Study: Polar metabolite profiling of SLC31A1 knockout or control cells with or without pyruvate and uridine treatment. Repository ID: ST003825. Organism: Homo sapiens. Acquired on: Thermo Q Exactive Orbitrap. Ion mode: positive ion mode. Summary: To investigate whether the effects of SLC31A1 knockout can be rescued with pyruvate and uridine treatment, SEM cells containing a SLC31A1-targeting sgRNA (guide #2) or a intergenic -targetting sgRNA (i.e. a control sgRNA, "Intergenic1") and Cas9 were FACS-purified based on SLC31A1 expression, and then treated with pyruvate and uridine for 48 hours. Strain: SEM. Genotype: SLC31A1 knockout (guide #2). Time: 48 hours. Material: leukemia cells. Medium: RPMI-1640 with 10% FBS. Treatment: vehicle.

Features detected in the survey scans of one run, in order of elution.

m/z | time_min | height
320.903 | 17.91 | 3.6e5
855.757 | 17.91 | 2.9e5
740.780 | 17.91 | 2.9e5
113.107 | 17.91 | 2.6e5
751.765 | 17.91 | 2.4e5
824.759 | 17.91 | 2.1e5
332.868 | 17.91 | 1.8e5
317.915 | 17.91 | 1.6e5
413.265 | 17.91 | 1.5e5
675.333 | 17.91 | 1.1e5
79.646 | 17.91 | 1.1e5
340.859 | 17.93 | 3.7e5
340.902 | 17.93 | 3.5e5
970.741 | 17.93 | 3.5e5
128.963 | 17.93 | 3.4e5
771.776 | 17.93 | 3.1e5
603.818 | 17.93 | 2.7e5
812.299 | 17.93 | 2.5e5
740.811 | 17.93 | 2.0e5
398.839 | 17.93 | 1.9e5
79.647 | 17.93 | 1.7e5
88.978 | 17.93 | 1.5e5
761.286 | 17.93 | 1.4e5
77.642 | 17.93 | 1.4e5
98.309 | 17.93 | 1.2e5
100.752 | 17.93 | 1.1e5
209.942 | 17.93 | 1.1e5
531.832 | 17.96 | 3.2e5
813.770 | 17.96 | 2.9e5
572.804 | 17.96 | 2.5e5
340.863 | 17.96 | 2.4e5
770.304 | 17.96 | 2.3e5
315.936 | 17.96 | 2.2e5
896.780 | 17.96 | 2.0e5
72.757 | 17.96 | 1.3e5
73.196 | 17.96 | 1.3e5
75.199 | 17.96 | 8.8e4
885.790 | 17.98 | 3.5e5
422.884 | 17.98 | 3.2e5
274.890 | 17.98 | 2.8e5
404.885 | 17.98 | 2.7e5
711.750 | 17.98 | 2.0e5
781.296 | 17.98 | 2.0e5
793.758 | 17.98 | 2.0e5
594.831 | 17.98 | 1.9e5
783.770 | 17.98 | 1.9e5
249.965 | 17.98 | 1.6e5
128.933 | 17.98 | 1.4e5
866.751 | 18.01 | 3.7e5
111.055 | 18.01 | 3.0e5
115.123 | 18.01 | 2.0e5
939.745 | 18.01 | 1.9e5
72.081 | 18.01 | 1.9e5
292.908 | 18.01 | 1.8e5
128.971 | 18.01 | 1.8e5
686.324 | 18.01 | 1.7e5
378.878 | 18.01 | 1.4e5
484.894 | 18.01 | 1.3e5
170.096 | 18.01 | 1.2e5
89.107 | 18.01 | 1.1e5
539.847 | 18.03 | 2.7e5
519.837 | 18.03 | 2.5e5
550.839 | 18.03 | 2.2e5
234.823 | 18.03 | 2.1e5
253.931 | 18.03 | 1.3e5
358.880 | 18.03 | 1.0e5
186.944 | 18.06 | 1.8e5
90.091 | 18.06 | 9.8e4
128.991 | 18.08 | 3.9e5
217.105 | 18.08 | 1.3e5
150.026 | 18.08 | 9.0e4
316.905 | 18.08 | 6.6e4
140.971 | 18.11 | 2.6e5
398.871 | 18.11 | 7.7e4
186.912 | 18.11 | 5.8e4
180.964 | 18.13 | 2.9e5
84.963 | 18.13 | 2.1e5
418.870 | 18.13 | 8.7e4
171.138 | 18.13 | 7.5e4
125.071 | 18.16 | 1.8e5
157.134 | 18.16 | 4.4e4
111.092 | 18.18 | 2.4e5
710.816 | 18.18 | 1.6e5
736.744 | 18.18 | 1.3e5
440.941 | 18.18 | 1.3e5
820.727 | 18.18 | 8.9e4
714.734 | 18.18 | 6.9e4
139.050 | 18.18 | 6.0e4
146.081 | 18.18 | 6.0e4
113.071 | 18.18 | 5.7e4
261.130 | 18.18 | 4.2e4
586.819 | 18.20 | 3.3e5
692.778 | 18.20 | 2.8e5
816.780 | 18.20 | 2.3e5
608.775 | 18.20 | 2.0e5
652.764 | 18.20 | 2.0e5
754.776 | 18.20 | 1.7e5
714.762 | 18.20 | 1.6e5
798.742 | 18.20 | 1.4e5
984.744 | 18.20 | 1.4e5
128.937 | 18.20 | 1.4e5
900.762 | 18.20 | 1.2e5
794.796 | 18.20 | 1.1e5
143.154 | 18.20 | 8.5e4
226.905 | 18.20 | 7.4e4
296.130 | 18.20 | 5.2e4
670.800 | 18.23 | 4.0e5
524.820 | 18.23 | 3.6e5
564.836 | 18.23 | 3.1e5
630.780 | 18.23 | 3.0e5
546.803 | 18.23 | 2.8e5
608.802 | 18.23 | 2.8e5
838.758 | 18.23 | 1.7e5
626.834 | 18.23 | 1.4e5
776.759 | 18.23 | 1.2e5
464.817 | 18.23 | 1.1e5
189.196 | 18.23 | 8.0e4
504.837 | 18.23 | 7.8e4
752.714 | 18.23 | 5.7e4
96.044 | 18.23 | 5.6e4
396.872 | 18.25 | 4.0e5
648.817 | 18.25 | 2.9e5
144.921 | 18.25 | 2.5e5
732.799 | 18.25 | 2.3e5
330.876 | 18.25 | 1.9e5
674.740 | 18.25 | 1.9e5
152.047 | 18.25 | 1.7e5
436.839 | 18.25 | 1.4e5
374.891 | 18.25 | 1.1e5
780.705 | 18.25 | 9.0e4
482.856 | 18.25 | 6.7e4
190.050 | 18.25 | 6.3e4
332.894 | 18.25 | 5.1e4
584.756 | 18.28 | 2.6e5
686.770 | 18.28 | 1.7e5
144.882 | 18.28 | 1.2e5
336.871 | 18.28 | 1.1e5
730.736 | 18.28 | 9.0e4
938.719 | 18.28 | 7.9e4
814.717 | 18.28 | 7.6e4
136.021 | 18.28 | 6.8e4
792.733 | 18.28 | 6.8e4
690.715 | 18.28 | 6.6e4
213.160 | 18.28 | 6.5e4
270.900 | 18.28 | 5.9e4
149.071 | 18.28 | 5.5e4
374.865 | 18.28 | 5.4e4
226.910 | 18.28 | 5.2e4
138.091 | 18.28 | 5.1e4
420.853 | 18.28 | 4.0e4
116.107 | 18.28 | 3.9e4
186.918 | 18.30 | 3.3e5
518.786 | 18.30 | 3.0e5
144.933 | 18.30 | 2.9e5
664.792 | 18.30 | 2.2e5
708.753 | 18.30 | 1.4e5
562.773 | 18.30 | 1.2e5
144.919 | 18.30 | 1.1e5
433.329 | 18.30 | 9.5e4
832.754 | 18.30 | 9.3e4
770.750 | 18.30 | 9.2e4
668.738 | 18.30 | 8.4e4
624.745 | 18.30 | 7.4e4
346.849 | 18.30 | 7.0e4
642.808 | 18.30 | 7.0e4
854.732 | 18.30 | 6.9e4
586.754 | 18.30 | 5.6e4
452.814 | 18.30 | 4.6e4
144.940 | 18.30 | 4.6e4
604.793 | 18.30 | 3.6e4
434.828 | 18.33 | 3.2e5
580.810 | 18.33 | 2.5e5
456.811 | 18.33 | 2.5e5
602.794 | 18.33 | 1.7e5
624.771 | 18.33 | 1.6e5
646.755 | 18.33 | 1.3e5
748.768 | 18.33 | 1.3e5
724.728 | 18.33 | 9.8e4
314.890 | 18.33 | 4.6e4
390.865 | 18.33 | 4.5e4
520.784 | 18.33 | 4.3e4
270.862 | 18.33 | 4.0e4
544.857 | 18.33 | 3.9e4
186.924 | 18.33 | 3.8e4
442.835 | 18.33 | 3.8e4
250.051 | 18.33 | 3.5e4
768.689 | 18.33 | 3.4e4
494.767 | 18.35 | 3.6e5
144.922 | 18.35 | 2.9e5
518.811 | 18.35 | 2.4e5
144.932 | 18.35 | 1.9e5
284.875 | 18.35 | 1.5e5
540.795 | 18.35 | 1.5e5
144.973 | 18.35 | 1.3e5
556.765 | 18.35 | 1.2e5
290.910 | 18.35 | 1.2e5
662.729 | 18.35 | 8.8e4
746.711 | 18.35 | 8.6e4
870.707 | 18.35 | 7.5e4
640.720 | 18.35 | 7.1e4
